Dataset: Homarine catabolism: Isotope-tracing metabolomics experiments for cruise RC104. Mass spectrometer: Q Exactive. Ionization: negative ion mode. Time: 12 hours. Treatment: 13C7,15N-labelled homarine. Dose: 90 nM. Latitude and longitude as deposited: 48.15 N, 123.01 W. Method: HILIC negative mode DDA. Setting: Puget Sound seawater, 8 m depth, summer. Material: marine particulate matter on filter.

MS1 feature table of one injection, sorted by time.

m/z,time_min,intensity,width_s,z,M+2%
184.0620,11.34,1.7e4,16,-,-
76.9867,11.34,1.6e4,11,-,-
200.0933,11.34,1.4e4,16,-,-
69.0081,11.34,1.4e4,9,-,-
183.0667,11.34,1.4e4,17,-,-
118.0398,11.37,6.5e4,16,-,-
134.0348,11.37,6.4e4,25,-,-
61.0164,11.37,6.2e4,12,-,-
157.0509,11.37,5.9e4,21,-,-
119.0238,11.37,2.1e4,21,-,-
202.0726,11.37,2.1e4,25,-,-
160.0506,11.37,2.1e4,20,-,-
113.0231,11.37,2.0e4,33,-,-
201.0773,11.37,1.4e4,14,-,-
108.0383,11.37,1.2e4,38,-,-
141.0003,11.39,5.9e4,32,-,-
211.2790,11.39,4.0e4,21,-,-
101.0231,11.39,3.2e4,25,-,-
94.9629,11.39,2.9e4,9,-,-
90.9322,11.39,2.6e4,13,-,-
163.9864,11.39,2.4e4,16,-,-
190.0725,11.39,1.7e4,33,-,-
248.9729,11.39,1.6e4,8,-,-
100.9448,11.39,1.4e4,9,-,-
160.9532,11.39,1.4e4,15,-,-
61.1149,11.41,6.8e4,7,-,-
85.0282,11.41,4.3e4,29,-,-
106.9424,11.41,4.1e4,8,-,-
212.1308,11.41,3.3e4,16,-,-
140.9181,11.41,3.3e4,7,-,-
142.9160,11.41,2.6e4,17,-,-
114.9004,11.41,2.4e4,51,-,-
80.0104,11.41,2.3e4,54,-,-
94.9125,11.41,2.2e4,11,-,-
197.0214,11.41,1.9e4,16,-,-
157.0000,11.41,1.6e4,51,-,-
102.9874,11.41,1.4e4,34,-,-
79.9560,11.41,1.2e4,11,-,-
148.0505,11.43,8.2e4,25,-,-
130.0398,11.43,7.2e4,25,-,-
121.0507,11.43,7.0e4,25,-,-
163.0616,11.43,6.8e4,30,-,-
318.0956,11.43,6.7e4,15,-,-
159.0666,11.43,5.5e4,5,-,-
171.0667,11.43,5.3e4,39,-,-
186.0777,11.43,4.3e4,23,-,-
111.0551,11.43,4.3e4,17,-,-
175.0618,11.43,3.4e4,13,-,-
189.0773,11.43,3.2e4,11,-,-
66.0084,11.43,3.1e4,24,-,-
125.0344,11.43,3.0e4,18,-,-
144.0556,11.43,2.8e4,15,-,-
173.0824,11.43,2.8e4,9,-,-
172.0620,11.43,2.7e4,8,-,-
108.0554,11.43,2.4e4,13,-,-
256.0951,11.43,2.1e4,12,-,-
107.0366,11.43,1.9e4,15,-,-
166.0612,11.43,1.8e4,16,-,-
138.0297,11.43,1.7e4,27,-,-
228.0694,11.43,1.7e4,124,-,-
216.0883,11.43,1.7e4,13,-,-
119.0602,11.43,1.6e4,39,-,-
110.0428,11.43,1.6e4,47,-,-
212.1227,11.43,1.5e4,32,-,-
150.0298,11.43,1.5e4,27,-,-
146.0349,11.43,1.5e4,20,-,-
110.0234,11.43,1.4e4,25,-,-
135.0300,11.43,1.4e4,13,-,-
204.0881,11.43,1.3e4,12,-,-
185.0824,11.43,1.3e4,25,-,-
171.0054,11.46,6.5e4,16,-,-
95.9747,11.46,5.7e4,23,-,-
112.0391,11.46,1.2e4,37,-,-
302.9211,11.46,1.2e4,9,-,-
212.0174,11.48,3.0e4,43,-,-
77.9683,11.48,1.3e4,27,-,-
130.0270,11.48,1.2e4,13,-,-
61.0008,11.50,8.6e4,12,-,-
61.1150,11.50,6.0e4,8,-,-
98.9477,11.50,3.2e4,31,-,-
150.9370,11.50,2.0e4,25,-,-
152.9701,11.50,2.0e4,28,-,-
154.9464,11.50,1.8e4,11,-,-
235.9532,11.50,1.2e4,24,-,-
172.9570,11.52,6.5e4,23,-,-
125.8984,11.52,1.9e4,46,-,-
117.0193,11.52,1.2e4,25,-,-
143.0338,11.52,1.2e4,41,-,-
157.9968,11.54,1.7e4,43,-,-
78.9655,11.54,1.3e4,21,-,-
212.0255,11.57,1.5e4,30,-,-
194.9050,11.57,1.4e4,24,-,-
161.0823,11.57,1.4e4,7,-,-
129.0545,11.59,1.7e4,76,-,-
267.0720,11.59,1.5e4,20,-,-
239.1396,11.59,1.5e4,68,-,-
331.1144,11.61,5.9e4,17,1,-
150.9583,11.61,3.9e4,33,-,-
129.0909,11.61,2.4e4,73,-,-
116.9272,11.63,7.2e4,111,-,-
61.1150,11.63,6.9e4,5,-,-
94.9629,11.63,3.3e4,13,-,-
208.9491,11.63,2.6e4,28,-,-
118.0497,11.63,2.2e4,16,-,-
274.9445,11.63,1.5e4,46,-,-
69.0081,11.63,1.3e4,8,-,-
82.9528,11.66,2.6e4,50,-,-
255.9230,11.66,1.5e4,17,-,-
296.8973,11.66,1.2e4,16,-,-
168.0143,11.68,1.6e4,19,-,-
287.1245,11.68,1.6e4,16,-,-
201.0187,11.68,1.4e4,14,-,-
243.0320,11.68,1.2e4,14,-,-
221.1539,11.68,1.2e4,18,-,-
212.3612,11.68,1.2e4,25,-,-
154.0863,11.70,1.5e4,28,-,-
146.0577,11.70,1.2e4,11,-,-
153.9613,11.70,1.2e4,12,-,-
61.0360,11.72,4.1e4,35,-,-
127.0501,11.72,2.6e4,20,-,-
191.9748,11.74,8.4e4,52,-,-
185.0409,11.74,2.0e4,15,-,-
212.2380,11.74,1.8e4,13,-,-
61.0166,11.76,8.5e4,18,-,-
61.1150,11.76,7.1e4,13,-,-
92.9742,11.76,1.5e4,40,-,-
293.1756,11.78,2.0e4,81,-,-
100.0027,11.78,1.8e4,8,-,-
131.0351,11.81,4.4e4,24,-,-
230.9542,11.81,1.5e4,23,-,-
136.9782,11.81,1.5e4,115,-,-
135.0552,11.81,1.5e4,24,-,-
288.9576,11.81,1.5e4,31,-,-
194.9692,11.81,1.4e4,41,-,-
141.0002,11.83,6.9e4,10,-,-
155.9993,11.83,5.4e4,58,-,-
271.9005,11.83,1.5e4,10,-,-
251.4221,11.83,1.2e4,11,-,-
135.0664,11.84,1.6e4,8,-,-
104.0241,11.84,1.4e4,8,-,-
151.0502,11.84,1.2e4,20,-,-
164.9383,11.89,1.5e4,17,-,-
132.9930,11.89,1.3e4,23,-,-
160.0619,11.89,1.2e4,12,-,-
192.9716,11.91,7.1e4,54,-,-
300.9236,11.91,1.8e4,61,-,-
96.9104,11.91,1.7e4,15,-,-
212.0255,11.91,1.7e4,52,-,-
264.9427,11.91,1.4e4,38,-,-
272.9240,11.93,3.0e4,23,-,-
136.8618,11.93,1.5e4,9,-,-
200.9529,11.93,1.4e4,45,-,-
264.4118,11.93,1.3e4,32,-,-
140.0454,11.93,1.2e4,8,-,-
123.9008,11.96,4.0e4,134,-,-
238.9482,11.96,1.9e4,38,-,-
134.9848,11.96,1.7e4,39,-,-
256.9215,11.96,1.5e4,17,-,-
125.8990,11.96,1.5e4,38,-,-
341.1085,11.98,3.9e4,16,-,-
198.9553,11.98,3.5e4,56,-,-
145.0494,11.98,3.4e4,20,-,-
131.0449,11.98,2.7e4,14,-,-
241.9227,11.98,1.4e4,8,-,-
166.9512,11.98,1.2e4,20,-,-
212.0172,12.00,3.5e4,40,-,-
193.9723,12.00,2.2e4,41,-,-
199.1695,12.00,1.9e4,24,-,-
316.9011,12.00,1.5e4,25,-,-
192.9755,12.00,1.2e4,13,-,-
180.9571,12.02,3.1e4,6,-,-
340.9162,12.02,1.7e4,14,-,-
248.9728,12.02,1.7e4,44,-,-
302.9210,12.02,1.3e4,27,-,-
250.9627,12.02,1.2e4,10,-,-
346.0554,12.04,2.1e4,17,-,-
212.1309,12.06,3.5e4,25,-,-
146.0964,12.06,2.1e4,34,-,-
131.0450,12.06,2.1e4,6,-,-
160.0506,12.08,2.0e4,29,-,-
257.9471,12.08,1.9e4,22,-,-
248.9649,12.08,1.7e4,57,-,-
98.0346,12.08,1.4e4,10,-,-
165.0772,12.08,1.2e4,18,-,-
264.9104,12.11,1.3e4,10,-,-
115.0751,12.12,8.2e4,117,-,-
61.0166,12.12,7.6e4,9,-,-
263.9115,12.12,2.5e4,5,-,-
102.9874,12.12,1.5e4,18,-,-
139.0501,12.15,1.6e4,19,-,-
143.0338,12.15,1.4e4,9,-,-
120.0190,12.15,1.2e4,14,-,-
104.0339,12.17,2.9e4,15,-,-
103.0580,12.17,2.3e4,13,-,-
143.9144,12.17,2.2e4,13,-,-
144.0141,12.17,1.7e4,19,-,-
160.9532,12.17,1.3e4,30,-,-
141.0002,12.19,7.8e4,33,-,-
244.0159,12.19,6.0e4,20,-,-
187.0258,12.19,2.5e4,15,-,-
